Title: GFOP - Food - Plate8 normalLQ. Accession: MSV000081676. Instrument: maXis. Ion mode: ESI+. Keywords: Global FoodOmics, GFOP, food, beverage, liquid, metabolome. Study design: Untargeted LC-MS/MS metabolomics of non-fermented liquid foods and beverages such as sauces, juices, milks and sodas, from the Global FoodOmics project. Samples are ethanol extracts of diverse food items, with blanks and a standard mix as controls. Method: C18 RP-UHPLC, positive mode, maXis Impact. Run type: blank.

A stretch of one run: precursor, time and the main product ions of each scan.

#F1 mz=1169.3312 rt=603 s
89.0605 [4] / 133.0864 [11] / 177.1127 [6] / 239.1501 [2] / 245.2261 [6] / 263.2378 [10]
264.2401 [2] / 281.2467 [2] / 289.2529 [3] / 307.2634 [100] / 308.2666 [22] / 309.2747 [4]
333.2798 [3] / 351.2902 [4] / 870.5831 [2] / 1165.3149 [3] / 1165.8158 [4] / 1166.3092 [3]

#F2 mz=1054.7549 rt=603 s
87.0455 [2] / 89.0607 [4] / 133.0860 [14] / 163.1496 [2] / 177.1125 [7] / 195.1227 [2]
221.1386 [2] / 239.1491 [1] / 245.2263 [5] / 263.2375 [11] / 289.2517 [2] / 307.2633 [100]
308.2667 [24] / 309.2759 [5] / 310.2797 [1] / 333.2793 [3] / 351.2896 [3] / 439.3422 [2]

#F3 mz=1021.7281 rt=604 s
89.0612 [4] / 133.0859 [12] / 177.1127 [8] / 221.1373 [2] / 239.1490 [2] / 245.2267 [5]
263.2368 [7] / 289.2537 [2] / 307.2631 [100] / 308.2666 [23] / 309.2743 [7] / 311.2932 [2]
333.2789 [2] / 351.2895 [2] / 1018.6933 [5] / 1019.1978 [6] / 1019.6988 [5] / 1020.1972 [2]

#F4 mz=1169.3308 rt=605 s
89.0607 [4] / 133.0861 [11] / 177.1129 [7] / 195.1227 [2] / 245.2267 [5] / 263.2368 [10]
264.2411 [2] / 281.2470 [2] / 289.2520 [3] / 307.2635 [100] / 308.2666 [21] / 309.2738 [4]
333.2795 [2] / 351.2896 [3] / 870.5811 [2] / 1165.3124 [3] / 1165.8119 [4] / 1166.3103 [3]

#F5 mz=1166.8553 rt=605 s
89.0609 [4] / 133.0862 [11] / 177.1123 [7] / 195.1230 [2] / 239.1488 [2] / 245.2267 [5]
263.2372 [11] / 289.2523 [2] / 307.2632 [100] / 308.2669 [22] / 309.2742 [4] / 333.2799 [3]
351.2907 [3] / 870.5823 [2] / 1163.7832 [3] / 1164.2860 [3] / 1164.8041 [5] / 1165.3126 [7]

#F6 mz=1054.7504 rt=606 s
89.0611 [4] / 123.1170 [1] / 133.0860 [16] / 177.1122 [7] / 195.1247 [2] / 221.1371 [2]
239.1488 [2] / 245.2266 [6] / 246.2295 [2] / 263.2371 [9] / 264.2413 [2] / 283.1761 [2]
289.2519 [2] / 307.2631 [100] / 308.2668 [23] / 309.2753 [6] / 351.2900 [3] / 761.4786 [2]

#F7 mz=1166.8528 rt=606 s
89.0611 [3] / 133.0861 [10] / 177.1124 [7] / 239.1491 [2] / 245.2273 [6] / 263.2371 [11]
283.1734 [2] / 289.2527 [2] / 307.2632 [100] / 308.2665 [20] / 309.2729 [4] / 351.2887 [4]
870.5800 [2] / 871.0786 [2] / 1163.7821 [3] / 1164.2836 [4] / 1164.8031 [6] / 1165.3108 [6]

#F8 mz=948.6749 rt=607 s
89.0603 [4] / 133.0864 [16] / 177.1129 [9] / 221.1392 [2] / 239.1488 [2] / 245.2261 [5]
263.2372 [8] / 264.2379 [2] / 283.1758 [2] / 283.2632 [3] / 289.2520 [2] / 307.2633 [100]
308.2660 [22] / 309.2760 [7] / 311.2924 [2] / 351.2905 [3] / 944.6628 [3] / 945.1812 [4]

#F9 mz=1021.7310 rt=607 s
89.0613 [6] / 133.0858 [14] / 177.1116 [7] / 195.1232 [2] / 245.2268 [5] / 263.2383 [7]
283.1761 [2] / 289.2518 [2] / 307.2631 [100] / 308.2665 [22] / 309.2755 [7] / 311.2949 [2]
333.2780 [2] / 351.2897 [3] / 1018.6992 [5] / 1019.1987 [6] / 1019.6976 [4] / 1020.2018 [2]

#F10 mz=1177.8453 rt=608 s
89.0607 [4] / 133.0860 [14] / 177.1129 [7] / 195.1230 [3] / 221.1386 [2] / 239.1499 [3]
245.2265 [6] / 263.2376 [10] / 281.2487 [2] / 283.1750 [3] / 289.2523 [3] / 307.2635 [100]
308.2662 [22] / 309.2729 [3] / 333.2798 [3] / 351.2899 [4] / 870.5785 [4] / 871.0812 [3]

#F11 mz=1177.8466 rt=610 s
89.0608 [4] / 133.0860 [14] / 177.1119 [7] / 195.1222 [2] / 221.1384 [2] / 239.1492 [3]
245.2266 [6] / 263.2365 [11] / 283.1754 [2] / 289.2516 [3] / 307.2632 [100] / 308.2669 [21]
309.2726 [4] / 333.2798 [3] / 351.2907 [4] / 439.3419 [2] / 870.5803 [3] / 871.0823 [3]

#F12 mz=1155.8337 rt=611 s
89.0609 [4] / 133.0864 [14] / 177.1122 [7] / 221.1385 [2] / 245.2269 [5] / 263.2374 [9]
264.2399 [2] / 281.2484 [2] / 289.2530 [3] / 307.2635 [100] / 308.2671 [21] / 309.2738 [4]
333.2797 [2] / 345.2787 [2] / 351.2896 [4] / 439.3421 [2] / 848.5695 [2] / 849.0681 [2]

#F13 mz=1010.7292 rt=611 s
89.0605 [5] / 133.0861 [14] / 177.1123 [8] / 221.1380 [2] / 239.1483 [2] / 245.2270 [5]
263.2372 [8] / 264.2397 [2] / 283.2628 [2] / 289.2533 [2] / 307.2634 [100] / 308.2665 [24]
309.2766 [6] / 311.2950 [3] / 333.2771 [2] / 351.2907 [3] / 439.3434 [2] / 1008.6900 [1]

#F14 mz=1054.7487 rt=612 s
89.0608 [5] / 95.0878 [1] / 133.0863 [13] / 175.0952 [1] / 177.1117 [7] / 221.1383 [2]
245.2270 [6] / 263.2370 [9] / 264.2401 [2] / 283.1748 [2] / 289.2519 [2] / 307.2634 [100]
308.2668 [23] / 309.2743 [6] / 311.2943 [1] / 333.2782 [2] / 351.2910 [2] / 437.2374 [1]

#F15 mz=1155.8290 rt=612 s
89.0607 [4] / 133.0863 [15] / 177.1125 [7] / 221.1389 [2] / 239.1486 [2] / 245.2263 [5]
263.2375 [10] / 264.2408 [2] / 281.2475 [2] / 283.1751 [2] / 289.2522 [3] / 307.2631 [100]
308.2672 [20] / 309.2735 [3] / 333.2789 [3] / 351.2902 [3] / 439.3426 [2] / 848.5667 [2]

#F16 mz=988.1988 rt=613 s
89.0613 [4] / 109.1020 [2] / 133.0864 [13] / 177.1114 [8] / 195.1230 [2] / 221.1377 [2]
245.2273 [5] / 263.2368 [7] / 264.2394 [2] / 283.1754 [2] / 289.2529 [2] / 307.2631 [100]
308.2667 [22] / 309.2747 [6] / 311.2933 [3] / 333.2794 [2] / 351.2890 [3] / 985.6822 [2]

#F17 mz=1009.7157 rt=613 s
89.0608 [4] / 95.0859 [2] / 133.0863 [14] / 177.1128 [7] / 239.1487 [2] / 245.2257 [4]
263.2368 [8] / 264.2412 [2] / 283.2643 [2] / 289.2541 [2] / 307.2632 [100] / 308.2664 [23]
309.2752 [6] / 310.2816 [1] / 311.2932 [2] / 333.2793 [2] / 351.2889 [3] / 1008.2059 [1]

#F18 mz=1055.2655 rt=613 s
89.0608 [5] / 133.0858 [13] / 177.1120 [6] / 195.1226 [2] / 221.1387 [2] / 239.1500 [2]
245.2269 [5] / 263.2365 [9] / 264.2396 [2] / 283.1740 [2] / 289.2538 [2] / 305.2483 [2]
307.2634 [100] / 308.2665 [20] / 309.2751 [6] / 333.2791 [2] / 351.2896 [3] / 1053.7195 [10]

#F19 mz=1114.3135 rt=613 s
89.0607 [5] / 133.0866 [16] / 177.1123 [8] / 195.1222 [2] / 221.1389 [2] / 239.1479 [2]
245.2268 [5] / 263.2374 [8] / 264.2406 [2] / 283.1753 [3] / 289.2526 [2] / 307.2632 [100]
308.2664 [22] / 309.1908 [2] / 309.2728 [5] / 311.2950 [2] / 333.2794 [2] / 351.2896 [4]

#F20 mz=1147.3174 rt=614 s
89.0609 [4] / 133.0858 [10] / 177.1123 [6] / 245.2263 [5] / 263.2368 [11] / 264.2414 [2]
281.2488 [2] / 289.2522 [3] / 307.2632 [100] / 308.2668 [22] / 309.2738 [4] / 333.2784 [2]
351.2892 [3] / 848.5692 [2] / 849.0671 [2] / 1143.2959 [4] / 1143.8019 [5] / 1144.3103 [3]

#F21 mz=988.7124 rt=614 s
89.0609 [5] / 133.0859 [14] / 177.1123 [7] / 195.1234 [2] / 221.1383 [2] / 245.2255 [4]
263.2366 [7] / 283.2617 [2] / 289.2511 [2] / 307.2629 [100] / 308.2663 [23] / 309.2739 [7]
311.2941 [3] / 333.2795 [2] / 351.2886 [3] / 985.6694 [2] / 986.1849 [2] / 986.6852 [2]

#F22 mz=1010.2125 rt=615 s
89.0610 [5] / 95.0870 [2] / 109.1021 [1] / 133.0856 [12] / 177.1122 [6] / 195.1236 [1]
221.1391 [2] / 245.2254 [5] / 263.2365 [8] / 264.2406 [2] / 289.2505 [2] / 307.2632 [100]
308.2670 [21] / 309.2759 [6] / 311.2927 [1] / 333.2799 [2] / 351.2888 [2] / 1008.6783 [1]

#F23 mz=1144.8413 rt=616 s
89.0611 [2] / 133.0861 [11] / 177.1122 [6] / 245.2271 [6] / 263.2368 [10] / 264.2409 [2]
281.2488 [2] / 289.2523 [2] / 307.2634 [100] / 308.2672 [22] / 309.2750 [4] / 333.2791 [2]
351.2893 [3] / 849.0654 [2] / 1141.7727 [3] / 1142.2670 [4] / 1142.7952 [8] / 1143.2994 [9]

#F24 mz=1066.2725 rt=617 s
89.0605 [3] / 123.1166 [2] / 133.0864 [11] / 177.1118 [6] / 195.1234 [2] / 239.1488 [2]
245.2264 [5] / 263.2372 [10] / 264.2406 [2] / 283.1727 [2] / 289.2526 [2] / 307.2631 [100]
308.2668 [23] / 309.2752 [6] / 351.2898 [3] / 1062.7238 [3] / 1063.2251 [3] / 1063.7345 [3]

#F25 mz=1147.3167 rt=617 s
89.0609 [4] / 133.0860 [11] / 177.1122 [6] / 245.2265 [6] / 263.2371 [10] / 264.2406 [2]
281.2482 [2] / 289.2519 [3] / 307.2632 [100] / 308.2667 [21] / 309.2740 [4] / 333.2791 [2]
351.2892 [3] / 848.5665 [2] / 849.0687 [2] / 1143.3041 [4] / 1143.8063 [6] / 1144.3048 [3]

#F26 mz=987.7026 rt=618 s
89.0607 [4] / 123.1166 [2] / 133.0864 [14] / 177.1124 [7] / 195.1225 [3] / 221.1380 [2]
239.1487 [2] / 245.2261 [5] / 263.2371 [6] / 283.2644 [2] / 289.2525 [2] / 307.2633 [100]
308.2664 [22] / 309.2765 [7] / 311.2944 [2] / 333.2758 [2] / 351.2909 [3] / 985.6713 [2]

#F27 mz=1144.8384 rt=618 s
89.0605 [3] / 133.0863 [10] / 177.1124 [6] / 245.2260 [6] / 263.2371 [11] / 264.2398 [2]
281.2480 [2] / 283.1761 [2] / 289.2525 [2] / 307.2633 [100] / 308.2669 [22] / 309.2737 [4]
351.2895 [3] / 848.5657 [2] / 1141.7745 [3] / 1142.2711 [3] / 1142.7949 [8] / 1143.3014 [10]

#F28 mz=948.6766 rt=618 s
89.0613 [5] / 109.1009 [2] / 133.0864 [14] / 177.1124 [9] / 221.1380 [2] / 245.2265 [4]
263.2380 [8] / 283.1754 [2] / 283.2629 [4] / 289.2525 [2] / 307.2632 [100] / 308.2664 [23]
309.2759 [6] / 311.2930 [2] / 351.2901 [2] / 944.6685 [3] / 945.1809 [4] / 945.6940 [3]

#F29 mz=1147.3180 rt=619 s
89.0607 [4] / 133.0865 [10] / 177.1126 [6] / 245.2269 [6] / 263.2373 [11] / 264.2406 [2]
281.2478 [2] / 289.2522 [2] / 307.2634 [100] / 308.2666 [21] / 309.2740 [4] / 325.2760 [2]
333.2783 [2] / 351.2903 [3] / 849.0692 [2] / 1143.2998 [4] / 1143.8054 [6] / 1144.3064 [3]

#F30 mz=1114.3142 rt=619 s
89.0608 [5] / 95.0861 [2] / 133.0861 [15] / 177.1119 [8] / 221.1387 [2] / 239.1498 [2]
245.2272 [5] / 263.2366 [9] / 264.2394 [2] / 283.1750 [2] / 289.2535 [2] / 307.2632 [100]
308.2666 [20] / 309.2722 [4] / 325.2735 [2] / 333.2796 [2] / 345.2786 [2] / 351.2893 [3]

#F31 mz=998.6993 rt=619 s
89.0607 [5] / 133.0864 [15] / 177.1120 [8] / 195.1223 [2] / 221.1382 [2] / 239.1488 [3]
245.2256 [5] / 263.2364 [8] / 283.1735 [2] / 307.2634 [100] / 308.2671 [21] / 309.2748 [6]
311.2949 [2] / 351.2883 [2] / 995.6877 [3] / 996.1958 [2] / 996.6900 [7] / 997.1880 [5]

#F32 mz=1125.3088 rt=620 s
89.0609 [3] / 109.1014 [2] / 133.0862 [11] / 177.1122 [6] / 221.1380 [2] / 245.2260 [5]
263.2371 [10] / 289.2528 [3] / 305.2490 [2] / 307.2635 [100] / 308.2666 [23] / 309.2720 [4]
333.2770 [2] / 351.2906 [4] / 1121.2905 [6] / 1121.7906 [9] / 1122.2891 [4] / 1122.7964 [2]

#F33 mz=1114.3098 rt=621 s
89.0605 [4] / 133.0862 [15] / 177.1124 [8] / 195.1242 [2] / 221.1378 [2] / 239.1482 [2]
245.2263 [5] / 263.2373 [10] / 264.2400 [2] / 283.1758 [2] / 289.2526 [3] / 307.2634 [100]
308.2671 [23] / 309.2737 [4] / 333.2784 [2] / 345.2792 [2] / 351.2891 [4] / 439.3418 [2]

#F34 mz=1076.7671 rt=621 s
89.0613 [4] / 95.0865 [2] / 133.0863 [13] / 177.1123 [6] / 195.1224 [2] / 221.1387 [2]
239.1502 [2] / 245.2267 [6] / 263.2366 [10] / 264.2404 [2] / 289.2522 [2] / 307.2631 [100]
308.2664 [22] / 309.2751 [6] / 311.2938 [2] / 333.2787 [2] / 351.2914 [3] / 1076.7584 [19]

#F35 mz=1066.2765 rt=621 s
89.0605 [3] / 109.1009 [2] / 133.0863 [11] / 177.1121 [6] / 195.1233 [2] / 221.1378 [2]
245.2266 [5] / 263.2364 [10] / 289.2527 [2] / 305.2497 [2] / 307.2634 [100] / 308.2667 [23]
309.2742 [5] / 351.2903 [3] / 1062.7274 [2] / 1063.2258 [4] / 1063.7344 [3] / 1064.2358 [2]

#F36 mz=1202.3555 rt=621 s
89.0609 [5] / 133.0859 [15] / 177.1121 [9] / 195.1241 [3] / 221.1376 [3] / 239.1491 [3]
245.2266 [5] / 263.2372 [9] / 281.2475 [2] / 283.1750 [3] / 289.2539 [3] / 307.2634 [100]
308.2671 [22] / 309.2740 [5] / 333.2792 [3] / 351.2903 [4] / 439.3416 [2] / 1202.3384 [19]

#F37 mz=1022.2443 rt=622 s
89.0606 [4] / 133.0861 [13] / 177.1118 [5] / 195.1241 [2] / 239.1467 [2] / 245.2263 [4]
263.2369 [8] / 264.2417 [2] / 289.2528 [2] / 307.2632 [100] / 308.2666 [22] / 309.2775 [6]
311.2935 [2] / 351.2903 [3] / 1018.6985 [4] / 1019.2014 [4] / 1019.7065 [3] / 1020.2061 [2]

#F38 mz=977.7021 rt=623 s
89.0612 [4] / 133.0862 [13] / 177.1123 [6] / 195.1228 [2] / 221.1382 [2] / 245.2256 [4]
263.2372 [6] / 289.2531 [2] / 307.2635 [100] / 308.2667 [22] / 309.2768 [8] / 310.2800 [2]
351.2893 [2] / 973.6790 [2] / 974.1821 [3] / 974.6738 [4] / 975.1699 [5] / 975.6769 [3]

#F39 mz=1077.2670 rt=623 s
89.0610 [3] / 109.1021 [2] / 133.0858 [11] / 177.1127 [7] / 195.1232 [2] / 221.1397 [2]
245.2263 [5] / 263.2366 [9] / 264.2410 [2] / 289.2520 [2] / 307.2629 [100] / 308.2661 [20]
309.2765 [5] / 311.2945 [2] / 333.2798 [2] / 351.2885 [3] / 1075.7306 [8] / 1077.2612 [19]

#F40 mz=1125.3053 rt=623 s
89.0604 [3] / 133.0865 [10] / 177.1124 [6] / 245.2268 [5] / 263.2369 [9] / 264.2403 [2]
281.2477 [2] / 289.2532 [2] / 307.2635 [100] / 308.2667 [24] / 309.2743 [5] / 325.2761 [2]
333.2807 [3] / 351.2892 [3] / 1121.2889 [6] / 1121.7908 [8] / 1122.2915 [4] / 1122.7938 [2]

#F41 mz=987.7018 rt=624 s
89.0607 [5] / 95.0869 [2] / 123.1171 [2] / 133.0859 [13] / 177.1128 [6] / 245.2262 [4]
263.2368 [7] / 264.2411 [1] / 283.1783 [2] / 283.2622 [2] / 289.2512 [2] / 307.2636 [100]
308.2667 [22] / 309.2767 [7] / 311.2946 [3] / 333.2783 [2] / 351.2873 [3] / 985.6745 [2]

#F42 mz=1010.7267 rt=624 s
89.0605 [4] / 133.0861 [13] / 175.0969 [1] / 177.1121 [8] / 195.1230 [2] / 221.1394 [1]
239.1489 [2] / 245.2264 [5] / 263.2371 [7] / 283.1745 [2] / 289.2526 [2] / 307.2634 [100]
308.2662 [23] / 309.2754 [7] / 311.2955 [2] / 351.2900 [3] / 1008.6890 [2] / 1010.7143 [11]

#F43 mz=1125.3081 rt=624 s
89.0603 [3] / 133.0867 [11] / 177.1123 [5] / 221.1391 [2] / 245.2260 [5] / 263.2370 [9]
289.2516 [2] / 307.2635 [100] / 308.2672 [22] / 309.2732 [4] / 325.2743 [2] / 333.2797 [2]
351.2890 [3] / 439.3422 [2] / 1121.2878 [6] / 1121.7844 [8] / 1122.2931 [5] / 1122.7872 [2]

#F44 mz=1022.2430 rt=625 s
89.0611 [3] / 133.0862 [12] / 177.1126 [6] / 195.1212 [2] / 239.1485 [2] / 245.2263 [4]
246.2306 [2] / 263.2371 [7] / 289.2528 [2] / 307.2634 [100] / 308.2666 [22] / 309.2763 [7]
311.2949 [2] / 351.2882 [2] / 1018.6960 [4] / 1019.2009 [5] / 1019.7028 [4] / 1020.2134 [1]

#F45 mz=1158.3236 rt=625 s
89.0606 [4] / 133.0862 [14] / 177.1122 [7] / 195.1224 [2] / 221.1386 [2] / 239.1485 [2]
245.2269 [5] / 263.2366 [10] / 264.2406 [2] / 289.2521 [3] / 307.2634 [100] / 308.2668 [21]
309.2729 [4] / 333.2782 [2] / 351.2912 [4] / 848.5652 [2] / 849.0656 [3] / 1158.3094 [28]

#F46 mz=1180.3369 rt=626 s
89.0608 [3] / 133.0864 [13] / 177.1128 [7] / 195.1223 [3] / 239.1490 [3] / 245.2264 [6]
263.2374 [10] / 281.2477 [2] / 283.1749 [3] / 289.2525 [2] / 307.2633 [100] / 308.2668 [23]
309.2722 [4] / 333.2792 [2] / 351.2899 [4] / 870.5806 [3] / 871.0814 [3] / 1180.3236 [29]

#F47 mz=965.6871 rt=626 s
89.0606 [5] / 109.1016 [2] / 133.0864 [15] / 177.1117 [8] / 195.1236 [2] / 221.1384 [2]
239.1489 [1] / 245.2261 [5] / 263.2374 [7] / 283.1751 [2] / 289.2499 [2] / 307.2633 [100]
308.2667 [23] / 309.2756 [7] / 311.2946 [3] / 351.2918 [3] / 963.6655 [2] / 964.1698 [2]

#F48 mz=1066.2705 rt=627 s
89.0604 [4] / 133.0864 [11] / 177.1122 [5] / 195.1229 [2] / 239.1499 [2] / 245.2258 [5]
263.2372 [10] / 264.2402 [2] / 289.2535 [2] / 307.2632 [100] / 308.2663 [21] / 309.2761 [5]
311.2934 [2] / 333.2794 [2] / 351.2889 [3] / 1062.7203 [3] / 1063.2275 [3] / 1063.7258 [3]

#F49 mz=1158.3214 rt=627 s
89.0604 [4] / 133.0863 [15] / 177.1123 [9] / 195.1230 [3] / 239.1494 [3] / 245.2254 [5]
263.2368 [9] / 281.2477 [3] / 283.1749 [3] / 289.2519 [2] / 307.2633 [100] / 308.2666 [21]
309.2733 [4] / 333.2791 [3] / 351.2892 [4] / 848.5646 [3] / 849.0676 [3] / 1158.3086 [30]

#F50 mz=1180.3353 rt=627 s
89.0607 [5] / 133.0863 [15] / 177.1130 [8] / 195.1225 [3] / 221.1393 [2] / 239.1486 [3]
245.2258 [5] / 263.2366 [10] / 281.2460 [2] / 283.1748 [2] / 289.2516 [3] / 307.2634 [100]
308.2666 [22] / 309.2744 [4] / 333.2803 [2] / 351.2897 [4] / 439.3405 [2] / 1180.3226 [27]

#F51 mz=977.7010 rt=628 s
89.0609 [4] / 133.0868 [12] / 177.1118 [6] / 195.1223 [2] / 245.2262 [4] / 263.2368 [5]
289.2508 [2] / 307.2632 [100] / 308.2662 [22] / 309.2769 [8] / 333.2776 [2] / 351.2892 [2]
457.3529 [2] / 973.6772 [2] / 974.1758 [3] / 974.6757 [4] / 975.1751 [4] / 975.6790 [3]

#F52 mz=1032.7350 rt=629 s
89.0610 [5] / 133.0863 [14] / 175.0963 [1] / 177.1125 [7] / 195.1223 [2] / 221.1382 [2]
239.1488 [2] / 245.2254 [5] / 263.2377 [7] / 283.1740 [2] / 289.2539 [2] / 307.2634 [100]
308.2670 [23] / 309.2755 [6] / 311.2949 [2] / 333.2792 [1] / 351.2884 [2] / 1032.7257 [10]

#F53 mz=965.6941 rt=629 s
89.0610 [5] / 123.1175 [1] / 133.0863 [13] / 177.1120 [7] / 195.1212 [2] / 239.1491 [2]
245.2255 [3] / 263.2375 [7] / 283.1748 [2] / 289.2525 [3] / 307.2632 [100] / 308.2667 [22]
309.2765 [7] / 311.2963 [3] / 333.2791 [2] / 351.2889 [2] / 963.6670 [1] / 964.1724 [2]

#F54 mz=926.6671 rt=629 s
89.0609 [6] / 95.0867 [3] / 133.0861 [14] / 177.1124 [8] / 221.1390 [2] / 239.1478 [2]
245.2271 [5] / 263.2370 [8] / 264.2395 [2] / 283.2615 [2] / 289.2541 [2] / 307.2635 [100]
308.2666 [21] / 309.2762 [7] / 311.2957 [2] / 351.2880 [3] / 921.5248 [4] / 923.1671 [2]

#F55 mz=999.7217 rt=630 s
89.0608 [4] / 133.0864 [12] / 177.1130 [6] / 245.2274 [5] / 263.2370 [7] / 264.2415 [2]
283.2620 [2] / 289.2527 [2] / 307.2634 [100] / 308.2665 [22] / 309.2763 [6] / 311.2954 [2]
333.2799 [2] / 351.2872 [3] / 996.1979 [2] / 996.6841 [4] / 997.1841 [3] / 997.6979 [3]

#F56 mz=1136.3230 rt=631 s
89.0607 [4] / 133.0862 [13] / 145.0866 [1] / 177.1127 [8] / 221.1380 [2] / 245.2271 [6]
263.2368 [10] / 264.2404 [2] / 281.2478 [2] / 289.2527 [3] / 307.2632 [100] / 308.2672 [22]
309.2738 [4] / 325.2737 [2] / 333.2787 [2] / 345.2799 [2] / 351.2887 [4] / 439.3410 [2]

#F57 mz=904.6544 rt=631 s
89.0607 [5] / 109.1020 [2] / 133.0862 [17] / 165.0912 [11] / 166.0916 [2] / 177.1126 [7]
188.1035 [2] / 245.2267 [6] / 263.2364 [8] / 264.2436 [3] / 305.2465 [2] / 307.2631 [100]
308.2661 [23] / 309.2751 [7] / 311.2946 [4] / 474.4281 [4] / 877.4972 [6] / 902.7945 [2]

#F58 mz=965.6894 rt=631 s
89.0607 [4] / 133.0857 [13] / 177.1119 [7] / 195.1221 [2] / 221.1386 [2] / 239.1478 [2]
245.2266 [4] / 263.2367 [7] / 283.1741 [2] / 289.2535 [2] / 307.2631 [100] / 308.2661 [22]
309.2754 [7] / 311.2940 [3] / 333.2785 [2] / 351.2895 [2] / 963.6651 [2] / 964.1719 [2]

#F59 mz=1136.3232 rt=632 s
89.0606 [4] / 133.0862 [13] / 177.1124 [8] / 221.1383 [2] / 239.1496 [2] / 245.2263 [6]
263.2373 [10] / 264.2418 [2] / 281.2479 [2] / 289.2521 [3] / 307.2633 [100] / 308.2667 [21]
309.2726 [4] / 325.2730 [1] / 333.2799 [2] / 345.2786 [2] / 351.2896 [4] / 439.3421 [2]

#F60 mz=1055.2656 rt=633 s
89.0606 [4] / 133.0857 [11] / 177.1126 [6] / 195.1233 [2] / 221.1383 [2] / 239.1476 [2]
245.2266 [6] / 263.2374 [9] / 264.2380 [2] / 283.1750 [2] / 289.2527 [2] / 307.2628 [100]
308.2667 [21] / 309.2748 [6] / 311.2915 [2] / 333.2785 [2] / 351.2890 [3] / 1053.7155 [7]
